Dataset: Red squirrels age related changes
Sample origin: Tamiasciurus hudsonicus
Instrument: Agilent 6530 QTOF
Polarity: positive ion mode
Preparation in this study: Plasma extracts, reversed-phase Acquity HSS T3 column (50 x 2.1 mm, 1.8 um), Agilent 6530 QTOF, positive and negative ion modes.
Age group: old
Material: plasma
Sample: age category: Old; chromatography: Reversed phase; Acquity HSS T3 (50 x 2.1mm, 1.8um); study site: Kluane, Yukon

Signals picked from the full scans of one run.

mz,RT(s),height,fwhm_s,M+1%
447.283,1530,3.3e3,11,-
506.361,1530,1.0e4,11,-
640.501,1530,6.6e3,6,-
617.515,1530,4.2e3,5,47
774.548,1531,6.8e3,4,51
620.299,1531,3.7e3,28,-
896.567,1531,3.2e3,12,-
599.503,1531,3.1e3,5,-
806.579,1532,4.8e3,12,59
431.786,1532,3.8e3,6,64
685.438,1532,1.7e4,5,46
663.456,1532,1.1e4,6,49
821.619,1532,6.9e3,6,-
810.083,1532,3.3e3,6,-
400.777,1533,7.2e3,6,57
842.598,1533,6.1e3,7,-
736.546,1533,5.3e3,6,55
782.595,1533,3.7e3,9,-
708.516,1533,3.5e3,4,53
778.577,1534,9.5e3,5,54
792.586,1534,6.5e3,8,56
778.572,1534,1.1e4,5,48
835.084,1534,4.3e3,5,-
419.786,1536,1.3e4,6,57
750.541,1536,9.2e3,5,50
758.581,1536,4.4e3,11,-
828.590,1536,3.7e3,9,79
520.377,1536,3.7e3,6,30
892.549,1536,3.3e3,10,-
633.311,1537,6.1e3,6,48
880.559,1537,4.7e3,9,59
884.588,1537,3.1e3,9,73
840.615,1537,3.0e3,4,-
844.615,1538,4.2e3,6,59
862.621,1538,4.0e3,8,60
133.931,1538,3.6e3,12,-
879.736,1538,3.4e3,8,71
781.596,1538,2.9e3,2,-
669.559,1538,9.8e3,7,55
369.353,1538,9.5e3,10,32
